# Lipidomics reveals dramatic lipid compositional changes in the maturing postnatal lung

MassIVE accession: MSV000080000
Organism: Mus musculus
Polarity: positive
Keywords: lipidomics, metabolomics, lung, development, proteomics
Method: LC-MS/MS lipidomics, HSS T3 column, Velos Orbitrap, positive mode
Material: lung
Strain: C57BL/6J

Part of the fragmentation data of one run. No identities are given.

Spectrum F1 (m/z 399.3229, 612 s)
M/Z Abundance
199.0083 14
255.1892 8
273.3060 2
299.1383 100
300.1082 3
339.1311 3
363.3397 6
381.2730 47
382.0876 2

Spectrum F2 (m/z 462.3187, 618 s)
M/Z Abundance
105.0704 2
135.0465 2
145.0644 2
239.1898 2
241.1870 6
255.0956 3
371.1581 18
380.9760 2
385.2962 2
399.2841 2
403.4044 4
417.1676 5
417.9676 3
419.1537 3
444.9701 100
445.9773 3

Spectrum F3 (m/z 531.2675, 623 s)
M/Z Abundance
162.0832 6
194.9832 17
283.0934 8
285.2527 6
359.2816 28
363.0943 6
372.4177 7
427.0135 10
439.2972 7
446.0930 8
448.5450 12
455.3060 6
471.1400 28
471.9787 10
473.4354 10
486.7781 31
487.9304 25
495.4338 15
504.9505 7
508.2835 9
513.1676 100
515.2137 9

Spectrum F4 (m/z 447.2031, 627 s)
M/Z Abundance
128.9524 2
136.9989 1
149.0224 2
155.0096 1
165.0299 11
209.1875 1
241.0603 4
297.1230 8
311.2585 1
335.0797 1
344.1858 2
345.1572 2
346.1647 14
353.1851 50
360.1809 2
361.0222 2
374.1963 6
389.2196 45
391.1406 25
447.2029 100

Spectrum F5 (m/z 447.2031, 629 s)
M/Z Abundance
85.1127 6
99.1153 4
141.0619 13
289.1034 22
307.1818 7
311.2738 7
343.0699 3
353.2266 25
359.1207 3
365.1918 3
389.2131 100
390.2228 3
391.2092 33
392.2151 5
402.9290 10
429.2304 9
429.9390 5
431.0630 28
432.2706 2

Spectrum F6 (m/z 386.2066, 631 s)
M/Z Abundance
147.0654 6
160.0797 6
174.1398 9
189.1259 6
195.1227 6
198.2083 9
201.1283 8
242.3030 8
261.2524 16
281.0977 7
286.1382 7
294.3452 11
295.3393 7
315.1512 6
323.2791 17
326.1236 8
327.0897 14
328.1837 11
341.2220 24
360.8912 7
368.3044 100
369.1654 72

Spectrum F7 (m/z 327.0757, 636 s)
M/Z Abundance
159.0509 7
161.1649 9
173.0602 6
174.9615 11
185.0503 4
199.2303 10
201.1767 8
213.1161 17
217.1568 5
227.1524 5
239.1797 5
249.2607 4
251.0033 55
253.0970 22
267.2386 23
267.9339 5
281.2365 10
285.2324 11
291.1436 29
299.2115 6
309.1832 100
310.2098 5

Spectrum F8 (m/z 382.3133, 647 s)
M/Z Abundance
103.1159 91
123.1015 8
161.1841 7
175.0827 46
197.0110 6
204.9960 5
239.1833 6
243.0923 6
249.2566 7
257.0895 7
270.9942 5
306.2842 6
319.0973 9
322.1638 26
323.0299 22
336.3021 10
337.2059 36
339.0305 29
346.2797 9
350.1455 7
364.2788 100
365.1703 59

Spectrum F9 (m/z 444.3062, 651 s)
M/Z Abundance
123.0247 8
265.2439 5
281.2831 4
299.3397 4
307.1339 7
314.2753 7
325.3557 8
341.2976 12
363.2759 4
367.2994 8
381.3793 14
384.1310 12
385.0833 10
399.1757 100
399.8753 23
402.2077 8
414.1236 8
421.0524 5
426.2124 42
427.2134 32
429.1538 37
436.3131 8

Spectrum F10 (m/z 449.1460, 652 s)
M/Z Abundance
106.8856 3
147.1155 10
155.0093 8
167.0335 4
171.0228 3
204.8524 3
211.0340 4
260.9904 84
289.2164 6
311.0164 3
313.2711 4
337.0206 39
391.2268 7
393.0833 80
430.2983 3
437.9616 3
449.1461 100

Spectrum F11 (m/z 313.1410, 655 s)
M/Z Abundance
91.0030 17
149.0522 20
171.1412 5
183.1447 4
185.1051 3
199.1672 3
204.9984 100
211.2206 4
229.0103 3
239.0649 26
253.1693 25
255.0671 5
257.2793 10
267.1898 15
269.0375 7
271.1649 21
272.1091 4
281.1591 5
283.1405 8
285.3369 10
295.1074 42
296.1009 26

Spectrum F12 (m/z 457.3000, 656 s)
M/Z Abundance
317.2965 5
325.2586 8
326.2026 6
337.1971 6
339.2445 5
345.2144 16
369.2700 5
375.0612 10
393.2317 4
394.1778 8
397.1953 14
399.1871 100
411.0357 8
412.3826 9
413.0365 15
413.8011 8
414.7983 9
415.4573 4
425.3235 34
439.2648 54
440.1756 18
449.1484 9

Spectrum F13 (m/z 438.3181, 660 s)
M/Z Abundance
111.1099 23
135.0994 19
147.0882 32
211.1451 13
213.0645 29
217.1911 100
218.2058 24
227.2193 24
241.1745 17
258.0786 16
259.2750 17
277.1249 15
284.3259 20
361.2719 15
375.3106 16
378.0612 22
379.1311 50
380.2081 15
393.1646 20
402.3452 14
420.2069 99
421.1803 93

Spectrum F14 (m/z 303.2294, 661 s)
M/Z Abundance
149.1336 3
161.1500 2
167.1335 4
175.2013 4
183.1162 4
193.0910 3
201.1800 8
203.1310 4
215.0653 6
219.1216 5
225.1508 2
233.1288 4
241.2230 5
243.0773 15
245.1833 4
247.2427 4
257.1306 6
259.1066 5
261.2903 10
267.2759 20
285.1499 100
286.1909 10

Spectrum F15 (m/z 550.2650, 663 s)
M/Z Abundance
90.9973 4
117.8546 3
146.0739 3
222.8270 4
278.9137 3
292.8433 3
293.8190 4
302.3650 3
324.2754 4
393.0833 80
445.7078 4
449.1451 100
465.4849 3
510.9700 4

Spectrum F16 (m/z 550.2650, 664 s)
M/Z Abundance
445.5430 2
449.0239 21
490.1808 3
491.1372 2
494.2459 100
495.0699 4
505.5251 2
506.8831 3
532.1974 4
533.1293 7

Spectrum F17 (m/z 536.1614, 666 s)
M/Z Abundance
149.0439 42
167.0544 17
184.0718 2
221.0827 10
223.0621 9
225.0414 4
239.0929 6
281.0493 48
299.0598 100
326.9632 2
341.0159 6
344.9741 22
355.0671 2
359.0257 15
415.0342 40

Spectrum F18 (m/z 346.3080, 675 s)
M/Z Abundance
117.1491 9
174.0453 9
183.1700 43
189.1820 14
212.2549 46
222.2705 8
224.1159 11
227.2627 11
265.2208 18
283.1448 8
285.9827 31
287.0190 31
293.1891 11
301.2317 62
302.1230 15
303.1020 28
304.1040 30
327.2004 11
328.1484 100
329.1515 65
329.9571 22
338.2250 22

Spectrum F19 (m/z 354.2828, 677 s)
M/Z Abundance
103.0076 100
175.0765 79
199.0865 3
210.9158 4
255.1572 13
262.1821 3
267.0321 5
280.1889 4
293.9820 4
294.9597 2
299.1388 5
309.2809 3
336.1621 10
337.1477 45

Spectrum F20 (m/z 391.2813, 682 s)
M/Z Abundance
113.1454 39
149.0161 100
166.9532 22
260.2839 3
261.1453 23
279.1397 99
280.1720 3
331.0209 3
333.1341 2
346.1955 2
347.0602 3
349.0970 2
355.2055 3
373.2358 11
374.2126 7

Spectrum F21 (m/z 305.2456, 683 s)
M/Z Abundance
151.0885 8
163.1288 6
165.1363 6
177.1906 6
187.1938 5
189.1987 5
203.1551 13
207.1704 8
209.0815 7
221.1420 16
223.1611 5
235.1275 100
245.0686 25
246.8171 6
249.1529 8
259.2546 15
261.9510 9
263.0769 10
264.1488 37
269.1935 26
287.1913 89
288.1200 41

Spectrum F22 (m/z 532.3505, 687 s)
M/Z Abundance
431.1431 24
487.2774 100
488.2944 5
514.2996 3
515.3792 12

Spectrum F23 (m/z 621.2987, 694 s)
M/Z Abundance
269.2234 13
277.1800 3
287.2591 10
343.1706 5
361.2119 100
435.5180 9
449.3811 6
478.9717 9
523.4667 5
533.1839 4
561.1235 3
562.3899 6
563.3196 5
564.2954 4
576.6434 7
577.3093 6
585.3755 3
598.9821 4
601.2314 3
603.2350 75
604.3163 32
605.3361 4

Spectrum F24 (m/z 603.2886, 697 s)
M/Z Abundance
198.9999 8
241.2042 7
265.1743 7
269.2102 42
287.2480 36
317.0435 12
335.1340 9
361.2218 53
428.3210 7
441.1206 12
521.1337 9
527.9752 8
529.2764 11
541.0552 8
543.1824 13
544.3376 12
545.3901 100
557.6882 8
559.0645 29
568.4366 8
572.9946 8
585.2571 68

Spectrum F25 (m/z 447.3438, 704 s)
M/Z Abundance
149.0224 11
235.1888 2
344.1866 5
346.1654 27
361.0232 3
374.1948 11
389.2196 100
421.1125 3

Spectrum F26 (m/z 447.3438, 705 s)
M/Z Abundance
85.1215 5
141.1133 16
149.0569 3
211.1395 2
289.1584 31
307.2290 9
311.1936 5
387.1504 8
389.1562 100
390.0250 5
403.0677 3
411.5021 3
421.2243 3
429.2036 20
430.1490 7
431.1024 38
432.2110 4

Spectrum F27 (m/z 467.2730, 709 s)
M/Z Abundance
267.0249 11
273.1374 8
295.1200 6
307.2948 7
313.3017 18
337.1453 8
347.0100 8
375.2713 6
379.3627 13
381.2132 6
385.1349 23
393.3375 7
407.1963 33
408.1624 7
409.2913 16
411.1404 7
422.8021 75
424.0949 19
445.1866 8
449.1293 100
449.9355 39
459.4480 7

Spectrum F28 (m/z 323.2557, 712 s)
M/Z Abundance
151.1190 2
168.9907 2
210.8763 3
223.0014 3
234.1680 3
254.0725 3
262.9786 15
265.0782 3
277.3191 7
279.0844 4
281.0296 8
282.1294 12
300.2730 4
305.1661 100
306.2301 7

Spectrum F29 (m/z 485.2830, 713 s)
M/Z Abundance
95.9226 4
115.0321 4
128.9526 7
133.0849 12
165.9771 4
203.0734 4
220.8681 4
223.9772 4
249.9170 4
381.7613 4
485.2776 100

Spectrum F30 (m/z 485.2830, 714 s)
M/Z Abundance
275.1756 4
304.2552 4
308.3173 6
353.2257 5
355.3708 6
387.2482 8
400.4849 4
412.2771 5
413.8703 7
425.3044 29
426.1474 9
427.2567 12
440.1567 12
440.9537 16
442.1664 6
449.2074 7
455.7946 8
462.7633 7
465.2061 6
467.2281 64
468.3480 100
476.9376 6

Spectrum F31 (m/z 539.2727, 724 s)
M/Z Abundance
228.9880 7
269.2341 10
282.0385 7
283.1744 6
284.0402 6
293.0897 33
311.1843 57
367.3099 4
385.2047 100
386.0254 6
401.3404 4
465.1151 6
476.2776 4
479.2377 5
494.9875 14
499.9955 5
506.0157 17
509.0378 4
517.8918 5
521.2682 61
522.1005 75
530.9044 7

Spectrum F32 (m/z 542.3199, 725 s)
M/Z Abundance
183.9851 100
524.2762 77
525.2563 15

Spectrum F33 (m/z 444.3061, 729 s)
M/Z Abundance
160.0867 11
163.1274 12
171.0296 13
325.3265 20
338.1964 11
339.2213 10
342.4243 17
367.2603 12
381.3224 28
384.1852 28
385.0854 46
386.4457 17
392.0458 11
399.1111 69
400.0741 15
401.0978 22
402.1567 11
415.0085 10
421.8854 21
426.2187 70
427.2941 100
429.1392 35

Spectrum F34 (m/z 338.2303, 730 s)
M/Z Abundance
278.3031 5
279.2070 7
280.1263 2
292.2270 2
293.1789 100
297.1431 3
320.1483 12
321.1153 10

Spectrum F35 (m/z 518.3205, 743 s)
M/Z Abundance
183.9627 100
459.2136 4
500.2656 75
501.3428 19
518.3171 2

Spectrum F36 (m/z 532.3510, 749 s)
M/Z Abundance
184.0713 2
195.0014 15
196.0048 2
319.1066 5
338.2746 6
375.1694 100
431.2313 78
458.2207 4
487.2937 30
532.3528 4

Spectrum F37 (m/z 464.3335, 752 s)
M/Z Abundance
163.1234 5
173.0753 6
199.1901 5
243.1942 28
261.2539 6
267.1776 5
309.2174 7
323.0205 7
387.1985 8
388.2683 5
401.2776 14
404.1850 9
405.2782 12
406.2410 5
408.0673 9
419.2508 21
423.0496 11
429.3025 5
442.6945 9
446.3861 33
447.1264 69
464.3375 100

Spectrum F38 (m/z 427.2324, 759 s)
M/Z Abundance
129.1219 15
269.1161 100
285.2426 6
286.2400 13
287.2704 20
367.1721 9
382.2416 8
385.2702 2
409.2343 15
410.1520 3

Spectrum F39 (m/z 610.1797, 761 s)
M/Z Abundance
149.0437 15
167.0542 6
184.0719 3
221.0826 21
225.0412 3
239.0930 15
281.0492 11
285.0075 33
299.0593 21
344.9740 6
355.0673 100
373.0787 2
400.9809 9
415.0341 9
418.9922 8
431.2141 3
489.0513 2

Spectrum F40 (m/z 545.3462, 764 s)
M/Z Abundance
92.0910 6
104.1061 14
137.0360 5
144.1789 6
167.9790 8
184.0717 100
185.0758 42
186.0761 43
187.0787 10
249.8582 6
273.0594 5
329.7686 7
519.2827 7

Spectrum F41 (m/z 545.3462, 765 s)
M/Z Abundance
184.0723 33
186.1749 12
426.1329 14
443.3011 29
446.4373 19
464.3223 9
471.2733 30
472.2651 19
482.0793 10
483.2819 11
484.4862 15
485.1823 17
487.2671 17
498.1562 9
501.0018 59
501.8966 10
509.1019 33
515.4042 9
523.7701 11
525.6040 10
527.1870 100
528.1750 39

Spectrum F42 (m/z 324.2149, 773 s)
M/Z Abundance
119.0181 12
180.9776 9
189.1371 10
207.1470 11
209.1616 8
229.7472 6
235.2940 7
241.1632 21
253.1495 8
256.9461 7
259.1735 100
264.2047 12
277.1842 50
282.9981 27
283.1515 8
283.1767 14
288.3022 6
301.1814 14
308.7413 8

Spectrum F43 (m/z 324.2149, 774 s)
M/Z Abundance
253.2757 5
263.1335 2
264.0884 34
265.0419 4
279.0339 100
279.7297 7
280.8828 3
282.3017 7
283.1156 65
301.1804 3
306.1731 14
307.1198 4

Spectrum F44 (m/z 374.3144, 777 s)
M/Z Abundance
144.1007 1
211.2039 1
212.2076 1
213.2104 1
313.2325 1
314.2390 7
315.2415 12
374.3145 100

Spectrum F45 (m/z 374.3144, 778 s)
M/Z Abundance
85.0141 20
86.1043 5
87.0677 3
211.1942 8
212.0937 13
213.2310 8
313.1845 9
314.2040 75
315.1777 100
315.9445 3
319.1750 6
356.3200 2
357.1632 2

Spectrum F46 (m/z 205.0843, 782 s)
M/Z Abundance
107.1419 6
109.1357 2
133.0436 11
142.9900 15
144.9442 100
148.0884 2
149.0039 20
161.1434 3
162.1369 4
163.0269 17
164.1207 11
177.1855 3
187.1678 13
187.9868 4

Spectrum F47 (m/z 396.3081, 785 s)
M/Z Abundance
85.0952 21
95.0457 9
121.1428 4
151.1110 8
184.1364 5
191.1411 13
217.1696 51
218.2370 6
235.2207 14
239.2065 4
295.2809 9
320.0931 6
336.2579 22
337.1900 100
338.1735 7
351.2699 19
352.1303 6
360.2619 5
361.0789 6
366.1205 5
378.1896 38
379.3654 52

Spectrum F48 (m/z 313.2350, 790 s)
M/Z Abundance
85.0167 100
95.1317 3
109.0734 5
137.1432 2
149.0471 2
159.0507 5
193.2133 6
205.1028 10
211.1588 98
215.1005 36
216.0736 3
229.1996 4
235.1561 3
239.1546 5
253.0854 7
255.1623 3
257.1864 13
271.1909 5
295.1613 20
296.1248 3

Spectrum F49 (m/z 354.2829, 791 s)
M/Z Abundance
103.0279 100
175.0207 65
255.1573 3
267.0795 4
291.2514 2
309.2534 4
337.1761 47

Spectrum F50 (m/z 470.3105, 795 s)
M/Z Abundance
104.0263 9
105.1153 4
184.0201 17
184.9828 9
186.0051 9
407.3068 7
411.1645 20
425.3667 3
450.3938 6
452.2941 100
453.2116 6

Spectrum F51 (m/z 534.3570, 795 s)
M/Z Abundance
104.1066 4
133.0849 7
134.0885 4
177.1103 2
184.0720 25
278.2172 3
279.2215 3
375.1693 10
376.1730 45
377.1756 55
404.2291 2
405.2348 5
431.2308 5
432.2351 44
433.2379 100
488.2994 10
489.3003 68
517.3601 4
534.3580 31

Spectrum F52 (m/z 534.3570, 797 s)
M/Z Abundance
431.3772 2
432.2272 11
433.2746 17
473.3121 3
488.3336 16
489.3137 100
490.1257 3
516.3460 7
517.3480 35

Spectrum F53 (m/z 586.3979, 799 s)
M/Z Abundance
184.1394 16
271.1565 10
286.9658 8
358.2136 11
483.2838 15
487.3704 13
491.2830 8
510.2286 9
511.1630 8
513.0601 8
523.2365 24
526.2635 50
527.1120 17
530.1679 11
535.6119 10
542.2814 16
550.4318 17
551.3141 9
558.0549 8
568.3555 37
569.3410 100
571.2328 11

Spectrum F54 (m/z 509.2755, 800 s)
M/Z Abundance
237.1834 5
281.2089 7
382.3285 5
412.1389 9
421.0965 5
422.4569 6
446.4507 7
449.2726 45
450.2508 16
451.1567 13
453.3621 100
454.1799 14
462.9462 11
464.2595 14
465.1423 18
465.8125 11
467.0159 14
479.0608 6
486.5210 7
487.3601 6
491.1707 75
492.2631 16

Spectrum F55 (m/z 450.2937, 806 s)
M/Z Abundance
155.0138 1
313.2482 5
314.2716 21
390.2689 2
391.2041 51
392.1631 8
432.2774 5
450.2882 100

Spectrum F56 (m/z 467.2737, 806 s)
M/Z Abundance
96.0122 2
100.0704 2
104.1065 41
168.8580 2
184.0722 100
258.1044 3
391.2218 4
450.2954 30

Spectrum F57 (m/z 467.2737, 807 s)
M/Z Abundance
104.0845 12
184.0316 28
450.3053 100
450.9496 5

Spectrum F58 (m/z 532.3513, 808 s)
M/Z Abundance
431.2187 26
487.2426 100
487.9388 6
515.3455 17

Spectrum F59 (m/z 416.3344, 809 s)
M/Z Abundance
85.0477 3
102.9936 2
135.1061 1
144.1561 2
144.9745 21
181.1126 1
219.1295 8
237.1848 18
241.1659 2
255.1867 8
269.1930 2
283.2221 3
297.1728 1
339.2084 35
340.1276 2
353.3712 2
357.2403 52
358.1169 3
371.3326 2
398.4564 5
399.4295 2
416.3367 100

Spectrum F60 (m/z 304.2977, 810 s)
M/Z Abundance
91.0770 8
113.0295 5
136.0657 10
193.1577 18
207.0872 5
212.2104 70
213.2273 16
216.0613 9
219.1392 5
232.1657 5
239.1964 6
244.0777 38
244.9968 6
245.8367 10
259.2802 17
259.9821 9
261.0205 6
269.0393 8
273.0127 6
277.2802 6
286.3098 58
287.1426 100

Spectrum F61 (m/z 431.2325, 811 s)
M/Z Abundance
98.9837 100
146.9806 15
149.0437 3
208.9515 8
210.9479 3
263.0450 7
285.2407 13
319.1073 15
361.0235 4
373.1883 8
375.1698 10
388.2113 4
415.2348 16
416.2386 71

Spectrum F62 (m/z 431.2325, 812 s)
M/Z Abundance
318.9072 9
320.8374 20
343.0835 5
375.1197 100
375.7870 4
386.9203 2
388.2063 7
413.2418 7
416.1861 24

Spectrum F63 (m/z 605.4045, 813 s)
M/Z Abundance
265.1902 7
267.1791 4
277.3020 2
278.3102 3
321.3347 2
485.2180 2
503.0465 21
513.3318 8
531.4307 3
532.2034 13
544.3358 2
545.1804 8
546.3538 17
547.3160 100
553.7695 5
560.4276 22
561.5875 7
587.3817 11
588.2361 10
596.3222 5
597.0018 3
